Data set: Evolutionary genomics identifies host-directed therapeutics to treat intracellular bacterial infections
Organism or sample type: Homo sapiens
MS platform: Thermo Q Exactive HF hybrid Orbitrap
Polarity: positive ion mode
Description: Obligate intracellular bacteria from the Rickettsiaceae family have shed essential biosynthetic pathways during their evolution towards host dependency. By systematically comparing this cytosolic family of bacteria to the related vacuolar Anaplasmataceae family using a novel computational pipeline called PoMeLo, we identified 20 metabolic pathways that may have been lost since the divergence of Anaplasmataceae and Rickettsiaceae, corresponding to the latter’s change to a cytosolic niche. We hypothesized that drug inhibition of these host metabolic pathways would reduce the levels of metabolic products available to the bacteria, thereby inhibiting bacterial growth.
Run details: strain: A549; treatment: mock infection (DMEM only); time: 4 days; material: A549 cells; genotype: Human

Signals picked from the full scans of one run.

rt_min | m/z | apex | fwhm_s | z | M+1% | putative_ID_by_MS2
4.10 | 205.0641 | 7.0e6 | 35 | 1 | 8 | C7H13N2O3S+
4.10 | 118.0651 | 4.2e6 | 2 | - | - |
4.14 | 74.0964 | 2.9e6 | 6 | - | - |
4.14 | 217.1545 | 8.2e6 | 15 | 1 | 11 | C10H21N2O3+
4.15 | 118.0650 | 4.2e6 | 3 | - | - |
4.19 | 118.0650 | 4.0e6 | 2 | - | - |
4.23 | 118.0651 | 4.3e6 | 3 | - | - |
4.23 | 102.1277 | 3.1e6 | 8 | - | - | C6H16N+
4.24 | 112.1121 | 4.2e6 | 3 | - | - | C7H14N+
4.25 | 74.0964 | 4.8e6 | 7 | - | - |
4.27 | 74.0964 | 8.3e6 | 3 | - | - |
4.27 | 112.1120 | 4.7e6 | 2 | - | - | C7H14N+
4.28 | 118.0651 | 4.2e6 | 2 | - | - |
4.30 | 74.0964 | 2.5e7 | 3 | - | - |
4.30 | 112.1120 | 4.7e6 | 7 | - | - | C7H14N+
4.30 | 102.1277 | 3.5e6 | 5 | - | - | C6H16N+
4.33 | 74.0964 | 4.1e7 | 2 | 1 | 4 |
4.34 | 118.0650 | 4.7e6 | 8 | - | - |
4.35 | 102.1277 | 3.4e6 | 3 | - | - | C6H16N+
4.39 | 74.0964 | 6.5e7 | 2 | 1 | 6 |
4.42 | 74.0964 | 8.1e7 | 2 | 1 | 5 |
4.42 | 112.1120 | 4.9e6 | 2 | - | - | C7H14N+
4.42 | 136.0617 | 4.0e6 | 7 | 1 | 6 | C5H6N5+
4.44 | 118.0651 | 4.7e6 | 2 | - | - |
4.47 | 74.0964 | 7.6e7 | 4 | 1 | 5 |
4.48 | 102.1277 | 3.8e6 | 9 | - | - | C6H16N+
4.49 | 118.0650 | 5.1e6 | 4 | - | - |
4.51 | 203.1389 | 2.8e7 | 7 | 1 | 10 |
4.53 | 112.1120 | 5.1e6 | 6 | - | - | C7H14N+
4.54 | 74.0964 | 8.6e7 | 2 | - | - |
4.54 | 300.1915 | 5.3e6 | 7 | 1 | 15 | C14H26N3O4+
4.59 | 74.0964 | 9.6e7 | 5 | 1 | 4 |
4.61 | 118.0651 | 4.9e6 | 7 | - | - |
4.62 | 233.0589 | 2.9e6 | 13 | 1 | 10 | C8H13N2O4S+
4.63 | 221.0954 | 2.9e6 | 5 | 1 | 10 | C8H17N2O3S+
4.68 | 141.9585 | 3.5e6 | 55 | - | - |
4.69 | 118.0651 | 5.1e6 | 9 | - | - |
4.70 | 112.1121 | 5.5e6 | 11 | - | - | C7H14N+
4.71 | 137.0457 | 6.9e7 | 2 | - | - |
4.73 | 100.1121 | 1.1e7 | 3 | - | - | C6H14N+
4.77 | 100.1121 | 1.2e7 | 3 | 1 | 7 | C6H14N+
4.78 | 137.0457 | 1.2e8 | 4 | - | - |
4.78 | 83.0604 | 2.9e6 | 10 | - | - |
4.78 | 84.0808 | 2.9e6 | 7 | - | - |
4.81 | 84.0808 | 3.0e6 | 2 | - | - |
4.82 | 137.0457 | 1.3e8 | 3 | - | - |
4.82 | 118.1226 | 2.5e7 | 11 | 1 | 7 |
4.84 | 84.0808 | 2.9e6 | 2 | - | - |
4.85 | 117.0850 | 2.1e7 | 5 | - | - |
4.87 | 118.0651 | 5.3e6 | 6 | - | - |
4.88 | 74.0964 | 5.2e6 | 7 | - | - |
4.88 | 84.0808 | 3.1e6 | 2 | - | - |
4.88 | 100.0757 | 3.0e6 | 6 | - | - |
4.89 | 137.0457 | 1.3e8 | 4 | - | - |
4.89 | 114.0662 | 5.6e7 | 10 | 1 | 4 |
4.89 | 117.0850 | 2.7e7 | 6 | 1 | 5 |
4.89 | 703.5744 | 1.1e7 | 13 | 1 | 45 |
4.89 | 112.1121 | 6.2e6 | 17 | - | - | C7H14N+
4.89 | 83.0604 | 2.9e6 | 7 | - | - |
4.90 | 134.0811 | 7.0e6 | 13 | - | - | C5H12NO3+
4.90 | 250.1045 | 3.0e6 | 10 | 1 | 12 |
4.92 | 102.1279 | 4.5e6 | 2 | - | - | C6H16N+
4.94 | 118.0651 | 5.3e6 | 4 | - | - |
4.94 | 84.0808 | 3.4e6 | 4 | - | - |
4.95 | 189.1232 | 1.6e7 | 4 | 1 | 8 |
4.95 | 104.0706 | 1.0e7 | 11 | - | - |
4.96 | 137.0457 | 1.4e8 | 7 | 1 | 6 |
4.96 | 136.0618 | 6.1e6 | 23 | - | - | C5H6N5+
4.98 | 84.0808 | 3.7e6 | 5 | - | - |
4.99 | 159.0276 | 4.0e6 | 20 | 1 | 7 |
4.99 | 268.1038 | 1.4e8 | 17 | 1 | 11 | Adenosine, C10H13N5O4 [M+H]+
4.99 | 404.1422 | 1.1e7 | 16 | - | - |
4.99 | 102.1277 | 5.5e6 | 7 | - | - | C6H16N+
4.99 | 167.0927 | 4.5e6 | 14 | 1 | 8 | C7H11N4O+
5.02 | 112.1121 | 4.4e6 | 23 | - | - | C7H14N+
5.02 | 74.0964 | 3.9e6 | 3 | - | - |
5.03 | 100.1120 | 8.8e6 | 5 | - | - |
5.07 | 118.0651 | 5.5e6 | 18 | - | - |
5.08 | 105.1103 | 1.9e7 | 2 | - | - |
5.08 | 86.0964 | 3.3e6 | 6 | - | - |
5.10 | 189.1233 | 1.2e7 | 5 | 1 | 9 |
5.10 | 102.1277 | 5.8e6 | 11 | - | - | C6H16N+
5.10 | 265.1215 | 3.3e6 | 3 | 1 | 13 | C10H21N2O4S+
5.11 | 104.1258 | 3.4e6 | 2 | - | - |
5.11 | 141.9586 | 3.2e6 | 35 | - | - |
5.13 | 105.1103 | 8.5e7 | 3 | - | - |
5.14 | 113.1635 | 1.3e7 | 4 | - | - |
5.14 | 104.1020 | 5.2e6 | 5 | - | - |
5.15 | 104.1035 | 1.2e7 | 4 | - | - |
5.15 | 104.1027 | 1.1e7 | 4 | - | - |
5.16 | 104.0871 | 5.6e6 | 4 | 1 | 9 |
5.18 | 113.1635 | 1.4e7 | 4 | 1 | 5 |
5.18 | 104.1261 | 6.3e6 | 4 | - | - |
5.19 | 105.1103 | 1.1e8 | 4 | 1 | 2 |
5.21 | 104.1069 | 1.9e9 | 9 | 1 | 6 |
5.21 | 90.0550 | 4.9e6 | 2 | - | - |
5.22 | 105.1041 | 6.9e6 | 8 | 1 | 8 |
5.23 | 302.1960 | 7.1e6 | 4 | 1 | 20 |
5.26 | 105.1105 | 5.1e7 | 2 | - | - |
5.26 | 703.5744 | 9.9e6 | 7 | 1 | 44 |
5.26 | 90.0549 | 9.3e6 | 3 | - | - |
5.28 | 246.1699 | 2.3e7 | 6 | - | - |
5.28 | 522.3553 | 5.7e6 | 5 | 1 | 27 | LPC 18:1, C26H52NO7P [M+H]+
5.28 | 524.3711 | 5.2e6 | 5 | - | - | LPC 18:0, C26H54NO7P [M+H]+
5.29 | 90.0550 | 8.5e6 | 4 | 1 | 3 |
5.29 | 529.3991 | 7.3e6 | 5 | 1 | 30 |
5.36 | 496.3396 | 2.5e7 | 6 | 1 | 26 | LPC 16:0, C24H50NO7P [M+H]+
5.36 | 233.1495 | 1.6e7 | 5 | 1 | 11 |
5.37 | 494.3239 | 6.8e6 | 12 | 1 | 30 |
5.38 | 253.1181 | 4.4e6 | 3 | 1 | 13 |
5.40 | 482.3603 | 1.3e7 | 6 | 1 | 27 | LPC O-16:0, C24H52NO6P [M+H]+
5.44 | 191.0483 | 6.9e7 | 12 | 1 | 6 | C6H11N2O3S+
5.45 | 202.1800 | 1.7e7 | 5 | 1 | 12 | 4-Hydroxy-1-(2-hydroxyethyl)-2,2,6,6-tetramethylpiperidine, C11H23NO2 [M+H]+
5.45 | 468.3084 | 3.2e6 | 5 | 1 | 27 | LPC 14:0, C22H46NO7P [M+H]+
5.45 | 85.1322 | 5.2e6 | 1 | - | - |
5.47 | 74.0964 | 4.0e6 | 4 | - | - |
5.47 | 85.1322 | 3.4e7 | 1 | - | - |
5.50 | 85.1322 | 5.3e7 | 4 | 1 | 2 |
5.50 | 74.0964 | 3.4e6 | 7 | - | - |
5.54 | 496.3397 | 5.1e6 | 3 | 1 | 27 | LPC 16:0, C24H50NO7P [M+H]+
5.54 | 76.0757 | 3.1e6 | 3 | 1 | 4 |
5.56 | 175.1077 | 5.0e6 | 8 | - | - |
5.59 | 482.3604 | 3.9e6 | 3 | 1 | 28 | LPC O-16:0, C24H52NO6P [M+H]+
5.60 | 118.0651 | 5.1e6 | 2 | - | - |
5.63 | 104.1070 | 5.3e6 | 2 | - | - | C5H14NO+
5.65 | 120.0655 | 1.3e7 | 3 | - | - |
5.66 | 104.1070 | 4.5e6 | 2 | - | - | C5H14NO+
5.66 | 279.1702 | 4.2e6 | 5 | 1 | 19 |
5.66 | 260.1604 | 3.4e6 | 7 | 1 | 13 |
5.68 | 120.0655 | 1.4e7 | 2 | 1 | 4 |
5.68 | 90.0914 | 1.0e7 | 5 | 1 | 4 |
5.69 | 232.1542 | 3.6e7 | 5 | 1 | 12 | C11H22NO4+
5.70 | 219.1339 | 9.0e6 | 6 | 1 | 10 |
5.74 | 104.1070 | 3.3e6 | 5 | - | - |
5.75 | 118.0651 | 5.2e6 | 7 | - | - |
5.79 | 290.1709 | 3.1e6 | 4 | 1 | 11 | C12H24N3O5+
5.80 | 790.5587 | 3.5e6 | 4 | 1 | 45 |
5.82 | 118.0651 | 4.3e6 | 3 | - | - |
5.83 | 762.5275 | 4.3e6 | 4 | 1 | 44 | PS 34:1, C40H76NO10P [M+H]+
5.84 | 161.0920 | 1.3e7 | 5 | 1 | 7 | C6H13N2O3+
5.84 | 74.0600 | 6.4e6 | 2 | - | - |
5.85 | 274.1759 | 3.7e6 | 4 | 1 | 13 | C12H24N3O4+
5.89 | 74.0600 | 1.1e7 | 3 | 1 | 4 |
5.91 | 147.0764 | 6.4e6 | 7 | 1 | 6 |
5.92 | 74.0600 | 6.6e6 | 2 | - | - |
5.96 | 88.0869 | 3.7e6 | 2 | - | - | C3H10N3+
5.99 | 118.0651 | 5.4e6 | 13 | - | - |
5.99 | 88.0869 | 5.4e6 | 4 | - | - | C3H10N3+
6.01 | 144.0655 | 5.8e6 | 7 | 1 | 7 | C6H10NO3+
6.02 | 89.0709 | 4.1e6 | 4 | 1 | 5 |
6.03 | 106.0863 | 1.2e7 | 4 | 1 | 4 | C4H12NO2+
6.05 | 245.1858 | 3.6e7 | 5 | 1 | 13 |
6.05 | 161.0920 | 1.9e7 | 7 | 1 | 7 | C6H13N2O3+
6.08 | 118.0651 | 5.1e6 | 2 | - | - |
6.11 | 118.0651 | 5.7e6 | 8 | - | - |
6.14 | 140.0897 | 6.2e6 | 1 | - | - |
6.14 | 90.0913 | 5.4e6 | 3 | - | - | C4H12NO+
6.15 | 137.0459 | 1.8e7 | 2 | - | - |
6.18 | 137.0639 | 4.7e6 | 6 | - | - |
6.19 | 137.0624 | 3.2e6 | 6 | - | - |
6.19 | 279.1701 | 6.9e6 | 4 | 1 | 14 |
6.21 | 137.0708 | 9.4e8 | 6 | 1 | 7 | 1-Methylnicotinamide, C7H9N2O [M]+
6.21 | 140.0897 | 4.2e7 | 6 | 1 | 7 |
6.21 | 138.0680 | 7.5e6 | 6 | - | - |
6.22 | 221.1696 | 3.2e6 | 3 | 2 | 25 |
6.25 | 60.0558 | 2.0e7 | 2 | 1 | 2 |
6.26 | 60.0558 | 2.8e7 | 2 | 1 | 2 |
6.27 | 328.1362 | 3.5e6 | 4 | 1 | 13 |
6.30 | 76.0757 | 2.9e6 | 2 | - | - |
6.32 | 218.1385 | 1.7e8 | 5 | 1 | 11 |
6.33 | 118.0651 | 5.2e6 | 9 | - | - |
6.36 | 76.0757 | 5.0e6 | 4 | 1 | 4 |
6.36 | 137.0458 | 4.3e7 | 9 | 1 | 5 |
6.36 | 269.0879 | 2.3e7 | 17 | 1 | 11 |
6.36 | 291.0698 | 6.2e6 | 16 | 1 | 11 |
6.36 | 537.1685 | 3.2e6 | 9 | - | - | C20H25N8O10+
6.37 | 170.0923 | 1.1e7 | 7 | 1 | 8 |
6.40 | 225.0844 | 4.4e6 | 5 | 1 | 8 |
6.41 | 203.1025 | 8.2e6 | 7 | 1 | 9 | C8H15N2O4+
6.41 | 714.4505 | 7.0e6 | 3 | 1 | 36 |
6.41 | 524.2982 | 4.1e6 | 5 | 1 | 26 | C24H47NO9P+
6.43 | 261.1444 | 4.7e6 | 3 | 1 | 12 | C11H21N2O5+
6.44 | 526.3139 | 1.2e7 | 3 | 1 | 27 |
6.47 | 118.0651 | 5.2e6 | 7 | - | - |
6.48 | 137.0458 | 1.2e7 | 2 | - | - |
6.48 | 152.0566 | 2.4e7 | 5 | 1 | 5 | guanine, C5H5N5O [M+H]+
6.52 | 231.1701 | 8.0e7 | 3 | 1 | 12 | C11H23N2O3+
6.52 | 160.1331 | 4.8e7 | 4 | 1 | 9 | C8H18NO2+
6.54 | 601.3344 | 7.6e6 | 3 | 1 | 30 |
6.54 | 618.3610 | 3.0e6 | 3 | 1 | 31 |
6.55 | 265.1545 | 1.4e7 | 3 | 1 | 15 | Valylphenylalanine, C14H20N2O3 [M+H]+
6.55 | 263.1423 | 4.2e6 | 3 | 1 | 13 |
6.58 | 230.1862 | 1.4e7 | 2 | 1 | 13 |
6.58 | 329.1494 | 3.3e6 | 3 | 1 | 21 |
6.59 | 118.0651 | 4.5e6 | 18 | - | - |
6.75 | 713.0667 | 4.5e6 | 11 | - | - |
6.75 | 711.0696 | 3.8e6 | 11 | 1 | 13 |
6.75 | 715.0638 | 3.4e6 | 12 | 1 | 10 |
6.81 | 205.0971 | 5.1e6 | 4 | 1 | 12 | Tryptophan, C11H12N2O2 [M+H]+
6.81 | 210.1285 | 3.9e6 | 4 | 1 | 13 |
6.85 | 166.0862 | 9.9e6 | 5 | 1 | 10 | C9H12NO2+
6.85 | 120.0808 | 3.0e6 | 5 | 1 | 9 |
6.85 | 114.8929 | 8.5e6 | 2 | - | - |
6.85 | 174.1364 | 6.2e6 | 5 | 1 | 9 |
6.89 | 112.8957 | 2.6e7 | 5 | - | - |
6.89 | 114.8929 | 1.2e7 | 3 | - | - |
6.95 | 713.0667 | 4.0e6 | 5 | 1 | 10 |
6.95 | 711.0696 | 3.2e6 | 5 | 1 | 11 |
7.01 | 132.1018 | 4.0e7 | 3 | 1 | 0 | C6H14NO2+
7.01 | 86.0964 | 6.6e6 | 3 | 1 | 7 | C5H12N+
7.03 | 204.1228 | 2.6e8 | 3 | 1 | 10 | Acetylcarnitine, C9H17NO4 [M+H]+
7.03 | 207.1417 | 3.3e7 | 3 | 1 | 10 |
7.03 | 182.9851 | 6.3e6 | 8 | 1 | 5 |
7.04 | 178.0861 | 3.8e6 | 3 | 1 | 11 | C10H12NO2+
7.07 | 144.1019 | 6.9e6 | 3 | 1 | 8 |
7.08 | 118.0651 | 3.8e6 | 4 | - | - |
7.09 | 262.1648 | 7.9e6 | 3 | 1 | 13 | CAR 5:0;O, C12H23NO5 [M+H]+
7.10 | 144.9821 | 7.7e6 | 5 | 1 | 4 |
7.12 | 118.0651 | 3.8e6 | 2 | - | - |
7.15 | 204.1229 | 5.2e7 | 3 | 1 | 10 | Acetylcarnitine, C9H17NO4 [M+H]+
7.15 | 86.0964 | 1.8e7 | 2 | 1 | 6 | C5H12N+
7.15 | 207.1418 | 6.4e6 | 3 | 1 | 9 |
7.16 | 118.0649 | 3.8e6 | 2 | - | - |
7.16 | 132.1018 | 8.8e7 | 3 | 1 | 7 |
7.17 | 260.0530 | 7.3e6 | 5 | 1 | 9 |
7.17 | 222.0971 | 3.3e6 | 6 | 1 | 10 |
7.18 | 204.0866 | 4.4e6 | 5 | 1 | 9 | C8H14NO5+
7.18 | 242.1182 | 3.3e6 | 4 | 1 | 12 |
7.20 | 284.0988 | 5.9e6 | 3 | 1 | 11 | C10H14N5O5+
7.20 | 115.0866 | 4.1e6 | 4 | 1 | 9 |
7.20 | 118.0861 | 6.9e8 | 3 | 1 | 0 |
7.20 | 119.0896 | 3.8e7 | 3 | 1 | 2 |
7.20 | 121.1051 | 3.1e6 | 2 | - | - |
7.21 | 249.1266 | 4.4e6 | 5 | 1 | 12 | C10H20N2O3S [M+H]+
7.21 | 156.0421 | 4.2e6 | 3 | - | - |
7.22 | 62.0602 | 3.3e6 | 3 | - | - |
7.25 | 217.1545 | 1.1e7 | 2 | 1 | 10 |
7.27 | 229.1546 | 3.6e6 | 6 | 1 | 12 |
7.29 | 224.1127 | 3.6e7 | 3 | 1 | 9 | C8H18NO6+
7.29 | 262.0686 | 1.2e7 | 4 | 1 | 8 |
7.29 | 246.0947 | 8.3e6 | 4 | 1 | 8 |
7.29 | 419.2319 | 3.4e6 | 3 | 1 | 21 | C18H35N4O5S+
7.34 | 282.1197 | 7.8e6 | 3 | 1 | 12 |
7.35 | 150.0583 | 4.9e6 | 6 | 1 | 9 | Methionine, C5H11NO2S [M+H]+
7.37 | 131.1179 | 7.5e6 | 3 | 1 | 6 | C6H15N2O+
7.38 | 146.1174 | 4.8e7 | 1 | - | - | C7H16NO2+
7.38 | 64.0159 | 8.6e6 | 1 | - | - |
7.38 | 90.9766 | 8.3e6 | 1 | - | - |
7.38 | 158.9640 | 2.9e6 | 1 | - | - |
7.40 | 146.1175 | 8.2e7 | 3 | 1 | 7 | C7H16NO2+
7.41 | 90.9766 | 7.1e7 | 2 | - | - |
7.43 | 244.0791 | 4.7e6 | 8 | - | - |
7.43 | 216.9227 | 4.1e6 | 6 | - | - |
7.44 | 158.9641 | 6.9e7 | 3 | - | - |
7.45 | 64.0159 | 4.4e7 | 2 | - | - |
7.48 | 90.9766 | 2.3e8 | 4 | 1 | 1 |
7.49 | 158.9640 | 1.1e8 | 3 | 1 | 2 |
7.49 | 362.9261 | 6.0e7 | 13 | 1 | 6 |
7.49 | 64.0159 | 6.0e7 | 3 | - | - |
7.49 | 294.9388 | 5.2e7 | 13 | 1 | 5 |
7.49 | 132.0032 | 3.7e6 | 13 | - | - |
7.50 | 226.9513 | 3.3e8 | 28 | 1 | 3 |
7.50 | 430.9136 | 4.5e7 | 13 | 1 | 7 |
7.50 | 498.9011 | 2.5e7 | 11 | 1 | 7 |
7.50 | 566.8884 | 1.7e7 | 11 | 1 | 8 |
7.50 | 634.8758 | 1.2e7 | 10 | 1 | 12 |
7.50 | 702.8632 | 8.2e6 | 10 | 1 | 13 |
7.50 | 770.8505 | 5.5e6 | 11 | - | - |
7.50 | 838.8380 | 4.2e6 | 11 | - | - |
7.50 | 236.0714 | 8.8e6 | 31 | 1 | 11 |
7.51 | 64.0159 | 5.9e7 | 2 | - | - |
7.56 | 64.0159 | 4.9e7 | 2 | - | - |
7.59 | 397.1651 | 2.4e7 | 3 | 1 | 18 |
7.60 | 158.9640 | 8.8e7 | 5 | - | - |
7.61 | 64.0159 | 5.5e7 | 3 | - | - |
7.62 | 90.9766 | 1.9e8 | 3 | - | - |
7.62 | 162.0760 | 1.5e7 | 5 | - | - | Glutamic acid gamma methyl ester, C6H11NO4 [M+H]+
7.62 | 206.0399 | 1.0e7 | 5 | - | - |
7.67 | 246.0947 | 1.7e7 | 6 | 1 | 8 |
7.71 | 158.9640 | 7.4e7 | 2 | - | - |
7.71 | 64.0159 | 6.1e7 | 2 | 1 | 3 |
7.71 | 105.0423 | 3.2e6 | 3 | - | - |
7.71 | 189.1345 | 1.0e7 | 5 | 1 | 8 |
7.73 | 64.0158 | 4.4e7 | 3 | - | - |
7.76 | 158.9640 | 7.1e7 | 3 | - | - |
7.81 | 90.9766 | 1.7e8 | 7 | - | - |
7.81 | 158.9640 | 7.5e7 | 7 | - | - |
7.81 | 118.0862 | 4.0e6 | 13 | - | - |
7.85 | 160.0344 | 3.6e6 | 9 | - | - |
7.87 | 162.1124 | 1.0e8 | 9 | 1 | 8 | C7H16NO3+
7.87 | 64.0159 | 5.1e7 | 3 | - | - |
7.87 | 165.1313 | 1.4e7 | 9 | 1 | 6 |
7.87 | 184.0943 | 9.5e6 | 7 | 1 | 8 |
7.88 | 205.0682 | 1.2e7 | 7 | 1 | 7 |
7.91 | 90.9766 | 1.1e8 | 2 | - | - |
7.91 | 116.0706 | 1.3e7 | 11 | 1 | 7 |
7.92 | 64.0159 | 4.0e7 | 3 | - | - |
7.93 | 90.9766 | 8.6e7 | 3 | - | - |
7.95 | 64.0159 | 2.4e7 | 2 | - | - |
7.98 | 122.0811 | 5.4e6 | 4 | 1 | 5 |
7.98 | 175.1076 | 4.2e6 | 3 | 1 | 7 |
8.00 | 118.0651 | 4.4e6 | 6 | - | - |
8.00 | 201.0157 | 3.8e6 | 6 | 1 | 4 | C4H10O7P+
8.00 | 260.1603 | 3.4e6 | 3 | 1 | 11 |
8.01 | 64.0159 | 4.5e6 | 3 | - | - |
8.02 | 239.1058 | 2.1e7 | 3 | 1 | 8 | C8H19N2O4S+
8.02 | 261.0878 | 8.1e6 | 3 | 1 | 7 | C8H18N2O4S [M+Na]+
8.05 | 219.1338 | 6.3e6 | 3 | 1 | 11 | C9H19N2O4+
8.05 | 136.0481 | 5.1e6 | 1 | 1 | 6 |
8.07 | 90.0549 | 3.7e7 | 3 | - | - |
8.07 | 93.0738 | 1.1e7 | 1 | - | - |
8.07 | 118.0651 | 4.6e6 | 8 | - | - |
8.07 | 154.0586 | 2.4e7 | 4 | 1 | 4 |
8.07 | 136.0481 | 8.2e6 | 3 | 1 | 4 |
8.08 | 132.0766 | 4.1e8 | 2 | 1 | 0 | C4H10N3O2+
8.08 | 133.0800 | 1.8e7 | 3 | 1 | 9 |
8.08 | 263.1461 | 1.2e7 | 2 | 1 | 9 | C8H19N6O4+
8.08 | 133.0738 | 4.5e6 | 3 | - | - |
8.08 | 110.0270 | 3.3e6 | 3 | - | - | C2H8NO2S+
8.09 | 94.0771 | 4.9e6 | 1 | - | - |
8.10 | 93.0737 | 3.5e8 | 2 | 1 | 3 |
8.10 | 90.0549 | 1.0e8 | 4 | 1 | 3 |
8.11 | 137.0376 | 4.9e6 | 6 | 1 | 4 |
8.11 | 132.0657 | 3.0e6 | 3 | 1 | 5 | C5H10NO3+
8.12 | 335.0946 | 8.1e6 | 3 | 1 | 13 |
8.14 | 269.1606 | 4.7e6 | 4 | 1 | 11 |
8.17 | 305.0977 | 4.9e6 | 3 | 1 | 12 |
8.22 | 118.0612 | 5.6e6 | 3 | - | - |
8.23 | 129.0658 | 1.8e7 | 3 | 1 | 6 | C5H9N2O2+
8.24 | 203.1753 | 1.0e7 | 3 | 1 | 11 | C10H23N2O2+
8.24 | 239.1001 | 4.0e6 | 5 | 1 | 9 | C9H16N2NaO4+
8.25 | 120.0655 | 4.4e7 | 1 | - | - | C4H10NO3+
8.25 | 217.1182 | 2.1e7 | 4 | 1 | 10 | C9H17N2O4+
8.26 | 118.0651 | 5.4e6 | 10 | - | - |
8.27 | 102.0550 | 1.1e7 | 4 | 1 | 4 |
8.27 | 74.0600 | 5.7e6 | 3 | 1 | 3 |
8.27 | 120.0655 | 9.0e7 | 3 | 1 | 5 | C4H10NO3+
8.27 | 132.0767 | 1.1e7 | 4 | - | - | C4H10N3O2+
8.27 | 310.1395 | 4.5e6 | 3 | 1 | 16 |
8.27 | 335.0946 | 3.0e6 | 3 | 1 | 11 |
8.28 | 173.0920 | 4.7e7 | 3 | 1 | 8 |
8.28 | 129.0659 | 3.8e6 | 2 | - | - | C5H9N2O2+
8.30 | 93.0738 | 3.9e6 | 4 | - | - |
8.31 | 568.3087 | 3.4e6 | 3 | 1 | 32 | C25H42N7O8+
8.32 | 247.1287 | 1.2e7 | 3 | 1 | 12 | Val-Glu, C10H18N2O5 [M+H]+
8.34 | 233.1130 | 6.1e6 | 3 | 1 | 11 |
8.34 | 161.0920 | 2.5e7 | 3 | 1 | 6 |
8.35 | 118.0651 | 4.8e6 | 4 | - | - |
8.36 | 179.0484 | 5.1e7 | 4 | 1 | 6 | Cys-gly, C5H10N2O3S [M+H]+
8.36 | 162.0219 | 5.8e6 | 4 | 1 | 6 | C5H8NO3S+
8.36 | 205.1182 | 1.4e7 | 3 | 1 | 8 |
8.36 | 608.3513 | 3.5e6 | 3 | 2 | 63 |
8.37 | 144.1019 | 5.2e6 | 3 | 1 | 9 | C7H14NO2+
8.38 | 161.1284 | 2.6e7 | 4 | 1 | 7 | C7H17N2O2+
8.38 | 361.2079 | 4.2e6 | 3 | 1 | 16 | C15H29N4O6+
8.39 | 76.0393 | 2.1e7 | 3 | 1 | 2 |
8.39 | 132.0767 | 1.4e7 | 13 | - | - | C4H10N3O2+
8.39 | 122.0811 | 3.4e6 | 16 | 1 | 4 |
8.41 | 118.0651 | 4.9e6 | 3 | - | - |
8.41 | 247.1287 | 2.9e6 | 3 | 1 | 11 | Val-Glu, C10H18N2O5 [M+H]+
8.42 | 406.1317 | 6.1e7 | 4 | 1 | 16 |
8.43 | 384.1498 | 1.1e7 | 3 | 1 | 15 | Gal.beta.1-4GlcNAc, C14H25NO11 [M+H]+
8.43 | 401.1764 | 3.4e6 | 3 | 1 | 15 |
8.44 | 246.1447 | 1.3e7 | 3 | 1 | 10 | C10H20N3O4+
8.45 | 118.0651 | 5.3e6 | 4 | - | - |
8.47 | 317.1817 | 4.3e6 | 3 | 1 | 14 | C13H25N4O5+
8.47 | 310.1394 | 3.2e6 | 3 | 1 | 15 |
8.49 | 191.1025 | 5.2e6 | 3 | 1 | 8 |
8.50 | 245.1130 | 2.8e7 | 3 | 1 | 11 |
8.51 | 118.0651 | 4.7e6 | 2 | - | - |
8.52 | 375.1984 | 7.4e6 | 3 | 1 | 15 | C14H27N6O6+
8.54 | 166.0532 | 5.0e6 | 3 | 1 | 6 | Methionine sulfoxide, C5H11NO3S [M+H]+
8.54 | 157.0769 | 4.9e6 | 2 | 1 | 4 |
8.55 | 174.1033 | 1.7e8 | 3 | 1 | 5 |
8.55 | 196.0853 | 2.5e7 | 3 | 1 | 5 |
8.55 | 173.0971 | 1.4e7 | 3 | - | - |
8.55 | 347.1994 | 7.0e6 | 2 | 1 | 11 |
8.55 | 369.1813 | 3.0e6 | 2 | 1 | 11 |
8.56 | 368.2290 | 3.3e6 | 3 | 1 | 17 |
8.58 | 147.0763 | 7.7e7 | 3 | 1 | 5 | C5H11N2O3+
8.58 | 130.0499 | 2.9e7 | 3 | 1 | 5 |
8.58 | 84.0444 | 4.3e6 | 4 | - | - |
8.58 | 169.0583 | 3.9e6 | 3 | 1 | 7 |
8.58 | 231.0976 | 3.0e6 | 3 | 1 | 14 |
8.59 | 152.1077 | 2.1e8 | 2 | 1 | 6 |
8.59 | 135.0812 | 6.6e7 | 4 | 1 | 5 |
8.59 | 151.1015 | 1.7e7 | 3 | - | - |
8.59 | 134.0750 | 1.0e7 | 4 | - | - |
8.59 | 174.0898 | 9.7e6 | 4 | 1 | 7 |
8.59 | 89.0758 | 8.6e6 | 4 | 1 | 5 |
8.59 | 88.0695 | 6.0e6 | 3 | - | - |
8.59 | 84.0444 | 4.1e6 | 1 | - | - |
8.60 | 64.5263 | 5.4e6 | 2 | - | - |
8.61 | 537.1945 | 7.4e6 | 2 | 1 | 21 | C16H40N2NaO12P2+
8.61 | 259.1073 | 3.4e6 | 3 | - | - |
8.62 | 258.1098 | 9.7e8 | 3 | 1 | 9 |
8.62 | 280.0919 | 4.3e7 | 3 | 1 | 9 |
8.62 | 515.2127 | 2.4e7 | 2 | 1 | 19 | C16H41N2O12P2+
8.62 | 64.5264 | 1.1e7 | 3 | - | - |
8.62 | 104.1070 | 8.4e6 | 3 | 1 | 7 | C5H14NO+
